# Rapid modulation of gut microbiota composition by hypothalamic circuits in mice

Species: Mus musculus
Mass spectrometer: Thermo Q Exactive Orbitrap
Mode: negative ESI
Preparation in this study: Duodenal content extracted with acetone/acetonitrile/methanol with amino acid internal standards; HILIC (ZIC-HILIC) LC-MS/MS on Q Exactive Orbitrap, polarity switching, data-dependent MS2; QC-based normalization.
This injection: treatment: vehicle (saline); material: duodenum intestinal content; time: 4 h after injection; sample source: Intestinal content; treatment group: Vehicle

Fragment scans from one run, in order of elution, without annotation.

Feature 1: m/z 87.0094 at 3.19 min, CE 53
20-100%:
58.0041, 59.0654, 80.9100, 87.0093

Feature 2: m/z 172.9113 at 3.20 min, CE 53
20-100%:
126.9065
0-20%:
73.1860, 85.8189, 93.8015, 109.0820, 117.3592, 139.0219, 140.5683, 144.7518

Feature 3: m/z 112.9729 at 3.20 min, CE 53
20-100%:
68.9959
0-20%:
81.9538, 112.9733

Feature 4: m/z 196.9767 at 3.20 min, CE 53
20-100%:
59.0139, 79.9369, 79.9577, 80.9660, 91.9899, 96.9613, 99.0100, 134.0450, 186.0774, 196.9770

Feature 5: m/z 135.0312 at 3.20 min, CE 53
20-100%:
89.0249, 91.9926
0-20%:
92.0265, 135.0318

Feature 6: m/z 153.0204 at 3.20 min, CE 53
20-100%:
51.0493, 87.9111, 91.9930, 109.0306

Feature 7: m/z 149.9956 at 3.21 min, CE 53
20-100%:
71.1046, 90.8651, 91.9895, 103.0272

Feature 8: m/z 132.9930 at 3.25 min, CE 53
20-100%:
68.9959, 112.9870
0-20%:
60.9497, 91.9907

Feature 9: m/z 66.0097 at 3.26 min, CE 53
20-100%:
66.0099
0-20%:
52.5442, 53.6757, 55.3161, 55.3998, 56.6743, 57.2494

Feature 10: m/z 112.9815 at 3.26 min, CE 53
20-100%:
68.9958, 81.9536
0-20%:
81.9621, 82.9614, 97.9493, 112.9814

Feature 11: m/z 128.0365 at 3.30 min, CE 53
20-100%:
128.0369
0-20%:
51.1602, 69.5651, 74.5384, 92.9727, 110.0252, 123.6126

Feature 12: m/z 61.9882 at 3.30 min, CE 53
20-100%:
61.9883

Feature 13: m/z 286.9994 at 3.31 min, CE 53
20-100%:
59.0138, 91.9908, 103.0043, 192.0254
0-20%:
128.0315, 269.8907

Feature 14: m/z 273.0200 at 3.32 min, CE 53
20-100%:
68.9958, 89.0253, 112.9872
0-20%:
91.9895, 91.9943, 101.9231, 171.0085, 175.8073

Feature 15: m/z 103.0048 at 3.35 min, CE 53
20-100%:
59.0139
0-20%:
103.0049

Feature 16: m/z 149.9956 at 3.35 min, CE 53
20-100%:
53.8639, 54.1307, 57.6226, 71.4658, 91.3445, 106.0062, 149.9955
0-20%:
54.6015

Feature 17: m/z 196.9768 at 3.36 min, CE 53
20-100%:
59.0138, 60.0172, 79.9574, 80.9656, 91.9929, 96.9610, 100.0133, 132.0058, 179.9698

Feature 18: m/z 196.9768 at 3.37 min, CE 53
20-100%:
59.0138, 61.0185, 71.0144, 81.9538, 82.9618, 98.9571, 99.0102, 117.0220
0-20%:
80.9665, 86.9036

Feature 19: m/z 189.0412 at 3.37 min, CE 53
20-100%:
68.0477, 70.9149, 70.9405, 91.9919, 99.0096, 129.0206, 148.1923, 171.9174, 189.0401

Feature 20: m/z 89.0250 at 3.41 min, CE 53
20-100%:
89.0251
0-20%:
71.0140, 87.0095

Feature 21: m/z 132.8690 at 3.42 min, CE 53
20-100%:
68.9959, 132.8692
0-20%:
71.0142, 91.9913, 112.9874

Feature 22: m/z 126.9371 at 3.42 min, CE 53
20-100%:
82.9466
0-20%:
52.2645, 56.4505, 68.5123, 77.3492

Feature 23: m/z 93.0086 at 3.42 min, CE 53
20-100%:
64.0066, 65.0146, 73.9818, 93.0103

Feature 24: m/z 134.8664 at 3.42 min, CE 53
20-100%:
89.0249, 91.9902, 92.0261, 134.8665
0-20%:
108.1318

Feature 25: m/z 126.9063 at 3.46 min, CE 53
20-100%:
82.9466, 126.9065
0-20%:
80.0818, 101.0262

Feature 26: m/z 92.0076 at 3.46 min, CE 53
20-100%:
50.2477, 52.0456, 53.1671, 56.7439, 70.0505

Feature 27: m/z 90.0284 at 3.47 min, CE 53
20-100%:
90.0286
0-20%:
54.3064, 56.5146, 64.3746, 70.2189, 84.8494

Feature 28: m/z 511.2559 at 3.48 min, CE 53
20-100%:
79.9578, 511.2535
0-20%:
58.0024, 80.9659, 85.9893, 91.9922, 106.9822, 343.0609, 446.2949

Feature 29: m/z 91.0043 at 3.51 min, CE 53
20-100%:
57.8940, 69.3780, 78.6268

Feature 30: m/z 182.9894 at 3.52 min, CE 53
20-100%:
68.9959, 112.9871

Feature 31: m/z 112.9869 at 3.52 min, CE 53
20-100%:
68.9958
0-20%:
112.9872

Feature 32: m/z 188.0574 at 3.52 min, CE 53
20-100%:
57.0140, 59.0139, 82.8862, 102.0571, 102.1058, 103.0608, 129.0404, 170.9909

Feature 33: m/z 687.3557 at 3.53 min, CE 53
20-100%:
79.9577, 498.2903
0-20%:
80.9655, 81.9405, 91.9876, 91.9932, 101.9680, 106.9820, 124.0089, 294.1554, 317.3207, 537.2190, 621.1154, 655.6658

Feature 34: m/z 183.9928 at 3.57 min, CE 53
20-100%:
68.9959, 69.9992
0-20%:
91.9927, 112.9870, 113.9904, 162.0528

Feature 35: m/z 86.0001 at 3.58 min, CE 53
20-100%:
86.0002
0-20%:
50.0737, 51.1909, 63.8618, 83.8436

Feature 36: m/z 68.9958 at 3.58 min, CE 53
20-100%:
55.8159, 60.0249, 64.4684, 64.8045

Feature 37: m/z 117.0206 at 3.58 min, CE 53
20-100%:
60.7023, 72.9931, 77.6464, 78.6437, 83.4474, 87.8872, 94.1811, 100.8802, 104.1887, 111.2544, 114.2045

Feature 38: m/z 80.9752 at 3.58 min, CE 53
20-100%:
64.4134, 68.3897, 72.1488

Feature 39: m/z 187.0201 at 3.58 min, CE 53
20-100%:
63.0786, 115.0220, 140.9342, 165.0448

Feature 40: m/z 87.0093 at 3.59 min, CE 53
20-100%:
50.0082, 51.1841, 59.7559, 87.0096

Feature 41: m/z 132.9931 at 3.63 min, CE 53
20-100%:
68.9958, 91.9910
0-20%:
112.9871

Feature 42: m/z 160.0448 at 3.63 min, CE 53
20-100%:
56.9822, 82.0196, 91.9897, 107.0025, 124.9650

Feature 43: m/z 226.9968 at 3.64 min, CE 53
20-100%:
51.5299, 53.7235, 67.5980, 83.4374, 89.9568, 91.9319, 91.9888, 96.7410, 144.4009, 176.4398

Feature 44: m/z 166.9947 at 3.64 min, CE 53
20-100%:
61.1792, 68.9959, 71.2896, 77.8383, 82.9616, 124.1321, 129.3913

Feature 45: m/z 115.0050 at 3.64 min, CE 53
20-100%:
50.9011, 52.7446, 55.0588, 56.3491, 62.6265, 67.1874, 79.3033, 96.4983, 105.1438, 108.1822

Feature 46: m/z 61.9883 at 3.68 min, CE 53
20-100%:
61.9884

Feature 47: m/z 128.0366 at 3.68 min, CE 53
20-100%:
70.4428, 91.9897, 104.7073, 120.2220, 124.1850, 126.2012, 128.0368

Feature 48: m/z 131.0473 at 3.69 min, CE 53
20-100%:
88.0410
0-20%:
70.9927, 91.9916, 116.0761

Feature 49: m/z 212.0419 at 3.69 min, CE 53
20-100%:
61.9884, 91.9926
0-20%:
91.9869, 128.9566

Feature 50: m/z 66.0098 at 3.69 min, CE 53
20-100%:
66.0098
0-20%:
61.4652, 62.4515

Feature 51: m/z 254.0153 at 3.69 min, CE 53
20-100%:
61.9883
0-20%:
55.1472, 74.3982, 84.8148, 87.2983, 91.9904, 105.0894, 165.7832, 171.3851, 248.5209
